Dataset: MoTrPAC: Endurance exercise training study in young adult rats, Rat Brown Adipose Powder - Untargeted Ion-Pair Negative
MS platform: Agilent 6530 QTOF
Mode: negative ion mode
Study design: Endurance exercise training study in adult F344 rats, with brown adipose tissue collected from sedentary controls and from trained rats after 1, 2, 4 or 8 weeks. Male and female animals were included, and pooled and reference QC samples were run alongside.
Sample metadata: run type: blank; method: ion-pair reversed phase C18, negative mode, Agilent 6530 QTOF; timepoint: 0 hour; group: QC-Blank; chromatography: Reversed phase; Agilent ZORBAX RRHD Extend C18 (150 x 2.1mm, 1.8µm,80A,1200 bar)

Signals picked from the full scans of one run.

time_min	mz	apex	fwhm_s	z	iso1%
6.29	598.958	5.9e3	12	-	-
6.29	622.973	5.2e3	12	-	-
6.29	522.969	5.2e3	11	-	-
6.29	546.988	4.4e3	12	1	19
6.31	340.995	1.7e4	13	-	-
6.31	381.009	1.6e4	22	-	-
6.31	463.012	8.8e3	20	-	-
6.31	587.004	7.7e3	11	-	-
6.31	580.987	6.5e3	12	-	-
6.31	347.012	4.6e3	12	-	-
6.31	258.992	4.1e3	23	-	-
6.34	216.854	4.6e3	32	-	-
6.36	332.027	1.2e4	10	-	-
6.36	174.037	1.1e4	8	-	-
6.36	489.039	8.1e3	7	-	-
6.36	207.975	7.8e3	9	-	-
6.36	371.981	5.5e3	9	-	-
6.36	571.040	5.3e3	7	-	-
6.36	453.985	5.2e3	9	-	-
6.36	496.033	4.3e3	8	-	-
6.38	207.058	3.2e4	5	-	-
6.38	92.035	2.3e4	7	-	-
6.38	431.088	1.8e4	5	-	-
6.38	316.064	1.6e4	4	-	-
6.38	283.044	1.5e4	5	-	-
6.38	398.068	1.4e4	5	-	-
6.38	365.047	1.4e4	7	-	-
6.38	513.091	9.4e3	5	-	-
6.38	322.081	9.2e3	5	-	-
6.38	356.019	8.7e3	5	-	-
6.38	428.078	8.0e3	5	-	-
6.38	437.105	8.0e3	4	-	-
6.38	471.043	7.6e3	5	-	-
6.38	480.071	7.5e3	5	-	-
6.38	404.085	7.2e3	5	-	-
6.38	240.995	7.1e3	5	-	-
6.38	522.059	6.0e3	6	-	-
6.38	468.033	5.6e3	5	-	-
6.38	407.035	5.4e3	8	-	-
6.38	395.057	5.1e3	5	-	-
6.38	510.081	5.1e3	4	-	-
6.38	493.026	4.9e3	5	-	-
6.38	440.053	4.7e3	5	-	-
6.38	628.113	4.5e3	4	-	-
6.38	353.010	4.2e3	5	-	-
6.38	453.067	4.1e3	6	-	-
6.38	242.992	3.9e3	4	-	-
6.39	447.050	8.0e3	7	-	-
6.39	204.048	7.6e3	5	-	-
6.39	322.999	6.0e3	6	-	-
6.39	371.064	5.2e3	6	-	-
6.39	313.054	5.1e3	5	-	-
6.39	438.022	4.8e3	5	-	-
6.39	486.087	4.2e3	6	-	-
6.39	378.001	4.0e3	6	-	-
6.41	250.023	1.4e4	9	-	-
6.41	414.030	9.1e3	8	-	-
6.41	289.978	5.4e3	9	-	-
6.41	338.044	5.0e3	8	-	-
6.41	455.983	4.0e3	6	-	-
6.41	565.023	3.9e3	7	-	-
6.41	426.984	3.9e3	8	-	-
6.43	374.015	7.9e3	10	-	-
6.43	538.019	7.0e3	9	-	-
6.43	532.004	5.7e3	9	-	-
6.51	416.980	9.9e3	82	-	-
6.51	580.987	8.6e3	83	-	-
6.51	334.978	5.9e3	52	-	-
6.51	400.979	5.7e3	83	-	-
6.51	318.976	4.2e3	32	-	-
6.53	518.951	5.1e3	71	-	-
6.54	340.995	1.9e4	82	1	12
6.54	374.993	8.2e3	84	-	-
6.54	392.966	5.4e3	72	-	-
6.54	368.154	4.4e3	68	-	-
6.56	516.956	9.8e3	72	-	-
6.56	316.979	8.4e3	84	-	-
6.56	434.951	7.7e3	62	1	20
6.56	600.951	4.2e3	55	-	-
6.61	445.014	6.0e3	7	-	-
6.61	287.025	6.0e3	7	-	-
6.61	531.092	5.6e3	6	-	-
6.61	549.002	5.3e3	6	-	-
6.61	451.031	5.2e3	6	-	-
6.61	282.959	4.3e3	8	-	-
6.61	369.027	4.1e3	8	-	-
6.63	265.043	1.3e4	6	-	-
6.63	200.955	7.6e3	8	-	-
6.63	347.045	6.3e3	8	-	-
6.63	553.075	5.2e3	6	-	-
6.63	404.963	5.1e3	7	-	-
6.63	533.034	4.2e3	8	-	-
6.66	205.077	1.9e4	7	1	13
6.66	445.069	1.3e4	7	1	17
6.66	363.066	1.1e4	7	1	22
6.66	287.080	1.1e4	7	1	21
6.66	527.073	6.6e3	7	1	28
6.66	493.108	5.4e3	6	-	-
6.66	309.062	5.2e3	7	-	-
6.66	451.086	5.1e3	8	-	-
6.66	369.083	4.9e3	7	-	-
6.66	569.060	4.4e3	9	-	-
6.71	347.012	6.8e3	81	-	-
6.73	234.976	1.8e4	82	1	12
6.74	498.984	1.6e4	80	-	-
6.74	474.968	6.1e3	83	-	-
6.74	464.989	5.1e3	82	-	-
6.74	604.974	5.0e3	81	-	-
6.76	422.998	3.0e4	82	1	15
6.76	299.007	2.3e4	85	-	-
6.76	398.982	1.3e4	83	-	-
6.76	176.989	7.2e3	80	-	-
6.76	558.944	3.9e3	7	-	-
6.77	587.004	1.0e4	82	-	-
6.77	598.958	6.5e3	81	1	33
6.77	436.948	3.9e3	52	-	-
6.79	540.971	7.7e3	71	-	-
6.81	217.004	3.9e4	84	-	-
6.81	440.969	7.9e3	81	1	23
6.81	522.972	7.5e3	81	1	22
6.81	429.015	4.2e3	80	-	-
6.82	382.986	4.9e3	63	-	-
6.82	628.992	4.6e3	82	-	-
6.82	258.991	4.4e3	55	-	-
6.84	505.001	2.1e4	83	1	16
6.86	622.974	7.0e3	81	-	-
6.86	546.989	5.8e3	81	-	-
7.09	562.984	4.4e3	75	-	-
7.24	680.961	3.9e3	81	-	-
7.26	482.982	5.7e3	80	-	-
7.27	480.985	1.1e4	83	-	-
7.27	556.970	5.0e3	83	-	-
7.31	236.974	6.2e3	10	-	-
7.36	343.970	4.1e3	49	-	-
7.39	219.978	6.7e3	64	-	-
7.41	223.020	4.7e3	82	-	-
7.42	100.934	5.8e3	41	-	-
7.44	387.027	1.2e4	82	-	-
7.44	469.029	6.7e3	81	-	-
7.46	141.017	2.5e4	83	-	-
7.46	305.023	1.1e4	83	1	17
7.46	218.007	4.5e3	28	-	-
7.47	381.010	2.5e4	83	1	15
7.47	115.921	5.7e3	70	-	-
7.49	143.992	8.8e3	54	-	-
7.52	463.013	1.4e4	83	1	21
7.54	390.143	4.6e3	22	1	28
7.56	214.182	1.7e4	22	-	-
7.56	454.174	6.3e3	20	1	34
7.56	472.147	5.0e3	18	-	-
7.56	511.018	5.0e3	83	-	-
7.57	372.171	7.0e3	20	-	-
7.57	456.995	5.6e3	83	-	-
7.57	536.177	4.4e3	21	1	31
7.61	132.924	1.0e4	97	-	-
7.62	425.973	6.1e3	60	-	-
7.62	378.189	4.5e3	20	-	-
7.66	130.945	2.4e4	97	-	-
7.66	296.185	8.8e3	21	1	18
7.71	545.013	4.5e3	54	-	-
7.77	146.967	2.3e4	50	-	-
7.77	507.976	6.3e3	59	-	-
7.79	383.985	4.4e3	60	1	31
8.55	361.075	2.0e4	7	-	-
8.55	161.913	7.4e3	9	-	-
8.55	446.052	4.5e3	8	-	-
8.57	346.056	4.7e3	8	-	-
8.62	130.944	6.4e3	15	-	-
8.64	116.928	5.5e3	15	-	-
8.72	225.926	6.5e3	117	-	-
9.29	124.984	4.6e3	24	-	-
9.77	59.015	6.7e3	12	-	-
9.79	61.989	2.3e4	132	-	-
9.79	137.038	4.4e3	6	-	-
9.79	369.277	4.1e3	8	1	25
9.95	426.022	4.2e3	8	1	14
10.10	982.992	4.5e5	4	1	21
10.10	980.016	2.1e5	4	1	22
10.10	1051.945	4.8e3	4	-	-
10.27	835.545	6.2e3	32	-	-
10.27	832.570	4.3e3	44	1	44
10.38	345.133	5.1e3	6	-	-
10.53	146.966	1.8e4	23	-	-
10.55	445.060	2.4e4	5	1	36
10.55	798.236	8.0e3	5	1	48
10.55	770.022	4.7e3	6	1	31
10.55	1081.381	4.2e3	5	1	44
10.55	855.000	4.1e3	6	1	36
10.57	408.130	1.5e5	6	1	24
10.57	345.134	6.2e4	6	1	24
10.57	691.276	4.3e4	5	1	44
10.57	430.112	2.4e4	6	1	22
10.57	61.989	2.3e4	8	-	-
10.57	515.090	1.3e4	6	1	23
10.57	713.259	1.1e4	5	1	45
10.57	427.137	1.0e4	6	1	31
10.57	600.067	9.4e3	6	1	26
10.57	685.045	6.8e3	6	1	18
10.57	883.213	5.8e3	5	1	42
10.57	509.140	4.3e3	6	1	23
10.57	527.046	4.0e3	5	-	-
10.62	316.921	6.7e3	16	-	-
10.62	347.149	4.4e3	4	1	23
10.63	656.832	9.5e3	17	1	5
10.63	225.926	6.5e3	41	-	-
10.65	571.854	1.1e4	17	-	-
10.65	401.899	8.1e3	18	1	5
10.65	911.764	6.0e3	12	1	11
10.65	395.882	4.3e3	9	-	-
10.67	231.944	4.5e3	19	-	-
10.67	650.814	4.0e3	13	-	-
10.82	521.006	4.0e3	10	-	-
10.85	505.988	4.0e3	10	1	15
11.18	194.988	5.4e3	8	-	-
11.22	115.921	6.3e3	25	-	-
11.25	100.934	5.7e3	13	-	-
11.27	61.989	5.0e5	12	-	-
11.27	326.193	2.6e5	11	1	14
11.27	124.984	1.7e5	11	-	-
11.27	63.993	4.2e3	10	-	-
11.28	130.944	3.2e4	23	1	10
11.28	132.923	1.3e4	21	1	14
11.30	395.149	5.0e3	25	-	-
11.33	826.786	7.9e3	17	1	7
11.33	996.742	5.5e3	18	1	8
11.33	1081.719	5.1e3	17	-	-
11.35	316.921	1.4e4	18	-	-
11.35	486.876	1.2e4	9	-	-
11.35	59.014	1.0e4	7	-	-
11.35	741.808	9.5e3	13	-	-
11.35	231.943	5.0e3	24	-	-
11.35	225.926	4.8e3	13	-	-
11.37	656.831	9.9e3	19	1	6
11.38	766.107	7.5e3	6	1	35
11.42	399.322	6.4e3	7	1	29
11.43	402.297	4.6e3	8	1	31
11.53	372.213	1.3e4	6	1	23
11.53	366.265	7.8e3	7	1	30
11.68	212.979	9.3e3	5	-	-
11.68	477.183	4.4e3	5	1	22
11.68	168.989	4.0e3	7	-	-
11.68	357.312	3.9e3	5	-	-
11.78	402.297	2.2e4	8	1	22
11.78	399.323	1.5e4	8	1	28
11.80	339.302	7.9e3	8	1	25
11.83	1081.720	4.7e3	23	-	-
12.03	219.977	6.5e3	10	-	-
12.03	299.006	6.1e3	11	1	13
12.03	381.009	5.6e3	11	-	-
12.05	217.003	1.2e4	10	1	14
12.06	225.927	2.2e4	22	-	-
12.06	310.904	6.1e3	19	-	-
12.06	374.992	6.0e3	7	1	12
12.06	222.952	5.7e3	8	-	-
12.06	377.966	5.3e3	6	-	-
12.06	383.984	4.0e3	9	-	-
12.10	432.272	6.1e3	7	1	30
12.16	395.882	6.7e3	24	-	-
12.21	480.859	4.2e3	29	-	-
12.23	650.815	4.4e3	48	-	-
12.23	389.241	3.9e3	9	1	30
12.28	430.329	3.9e3	6	1	24
12.31	565.837	5.4e3	42	-	-
12.46	414.261	1.0e4	5	1	26
12.46	924.127	3.9e3	7	1	30
13.01	558.328	6.1e3	5	1	24
13.08	545.027	4.0e3	25	-	-
13.09	143.108	4.4e3	5	-	-
13.13	251.096	5.8e3	5	-	-
13.13	487.019	4.3e3	42	-	-
13.13	385.270	4.0e3	6	-	-
13.14	473.010	4.1e3	46	-	-
13.14	595.030	4.0e3	33	1	52
13.14	577.029	3.9e3	45	-	-
13.16	537.020	5.1e3	41	-	-
13.16	579.024	3.9e3	37	-	-
13.18	356.171	2.7e4	5	1	19
13.18	293.176	2.1e4	5	1	20
13.18	378.153	5.7e3	5	-	-
13.18	563.027	4.0e3	50	-	-
13.19	519.023	5.0e3	42	-	-
13.19	505.015	4.8e3	44	-	-
13.19	551.029	4.2e3	33	-	-
13.21	615.033	4.5e3	39	-	-
13.21	611.033	3.9e3	31	-	-
13.23	575.027	4.0e3	32	-	-
13.28	619.025	5.6e3	43	-	-
13.29	691.034	5.0e3	53	-	-
13.31	735.043	4.1e3	47	-	-
13.31	581.024	4.0e3	49	-	-
13.33	661.040	4.1e3	11	1	57
13.33	595.025	3.9e3	35	-	-
13.34	583.031	4.3e3	35	-	-
13.34	132.923	4.3e3	81	-	-
13.34	657.033	4.2e3	47	1	54
13.34	647.031	4.2e3	55	-	-
13.34	597.030	4.2e3	38	-	-
13.34	667.033	3.9e3	39	-	-
13.36	633.029	4.7e3	52	-	-
13.38	625.029	4.0e3	53	-	-
13.39	587.019	4.7e3	49	-	-
13.39	631.025	4.1e3	49	-	-
13.41	613.027	4.7e3	44	-	-
13.43	569.024	5.1e3	45	-	-
13.43	761.036	4.2e3	26	-	-
13.43	737.039	4.0e3	26	-	-
13.44	601.027	5.5e3	42	-	-
13.44	458.240	5.2e3	5	-	-
13.44	605.020	4.1e3	17	-	-
13.44	717.037	4.0e3	40	-	-
13.44	699.032	3.9e3	53	1	54
13.44	617.019	3.9e3	35	-	-
13.46	683.032	5.3e3	37	-	-
13.46	707.037	4.2e3	51	-	-
13.46	659.034	4.1e3	37	-	-
13.46	555.017	4.0e3	53	3	106
13.48	558.327	1.6e4	6	1	32
13.48	693.032	4.5e3	41	1	53
13.48	629.028	4.3e3	31	1	61
13.48	757.039	4.2e3	44	-	-
13.48	763.035	4.2e3	48	-	-
13.48	777.040	4.0e3	50	-	-
13.48	803.046	4.0e3	42	-	-
13.48	583.018	3.9e3	24	-	-
13.49	316.921	8.9e3	98	-	-
13.49	709.035	4.4e3	49	-	-
13.49	743.039	4.4e3	44	-	-
13.49	737.036	4.3e3	11	1	70
13.49	641.032	4.2e3	55	-	-
13.49	655.036	4.2e3	33	-	-
13.49	551.020	3.9e3	22	-	-
13.51	715.037	5.3e3	27	-	-
13.51	663.030	4.6e3	54	-	-
13.51	759.037	4.6e3	48	-	-
13.51	643.032	4.5e3	43	-	-
13.51	645.030	4.5e3	51	-	-
13.51	787.045	4.1e3	36	-	-
13.53	711.033	5.1e3	27	-	-
13.53	695.031	4.4e3	54	1	60
13.53	761.044	4.1e3	28	-	-
13.53	773.041	4.1e3	48	-	-
13.54	725.037	4.5e3	45	1	58
13.54	739.040	4.5e3	47	-	-
13.54	765.042	4.4e3	40	-	-
13.54	745.036	4.1e3	23	-	-
13.54	769.045	4.0e3	47	-	-
13.54	771.044	3.9e3	48	-	-
13.56	669.028	5.5e3	46	-	-
13.56	727.033	5.4e3	50	1	52
13.56	747.040	4.7e3	43	-	-
13.56	661.032	4.6e3	38	-	-
13.56	689.030	4.1e3	9	-	-
13.56	799.048	3.9e3	40	-	-
13.58	741.039	5.0e3	49	1	59
13.58	681.029	4.9e3	44	1	52
13.58	675.033	4.6e3	50	1	53
13.58	721.039	4.5e3	39	1	59
13.58	689.036	4.1e3	53	1	69
13.59	651.029	5.5e3	51	-	-
13.59	637.022	4.8e3	55	1	57
13.59	697.036	4.6e3	47	1	58
13.59	791.042	4.6e3	44	-	-
13.59	679.034	4.3e3	45	-	-
13.59	623.023	4.2e3	19	-	-
13.59	779.044	4.2e3	38	1	58
13.59	751.038	4.1e3	47	1	64
13.59	755.041	4.1e3	51	-	-
13.61	701.032	4.7e3	48	-	-
13.61	713.032	4.4e3	49	-	-
13.61	703.037	3.9e3	43	-	-
13.61	783.051	3.9e3	40	1	61
13.63	719.031	4.3e3	40	1	64
13.63	731.033	4.0e3	36	1	57
13.64	733.036	5.3e3	36	-	-
13.64	665.034	4.6e3	47	-	-
13.64	715.041	4.3e3	6	1	58
13.69	277.181	4.4e4	5	1	17
13.69	362.158	7.0e3	5	-	-
13.69	359.184	4.5e3	4	-	-
13.69	737.033	4.0e3	15	-	-
13.71	687.032	4.1e3	57	-	-
13.74	537.342	8.9e3	5	1	33
13.78	542.334	5.2e5	5	1	32
13.78	539.359	2.9e5	5	1	32
13.78	838.543	5.8e3	5	1	50
13.78	745.031	4.0e3	10	-	-
13.79	146.966	2.1e4	78	-	-
13.79	401.898	1.2e4	75	-	-
13.81	231.943	6.6e3	59	-	-
13.83	741.808	1.3e4	78	-	-
13.83	868.064	5.2e3	61	-	-
13.83	323.186	4.3e3	4	-	-
13.86	496.304	5.7e3	7	1	31
13.89	287.121	7.9e3	5	-	-
13.91	59.014	1.9e4	10	-	-
13.91	367.212	1.8e4	5	1	22
13.94	1081.717	1.0e4	17	-	-
13.96	826.786	1.2e4	79	-	-
13.96	1166.695	8.3e3	17	-	-
13.98	411.250	8.4e3	5	-	-
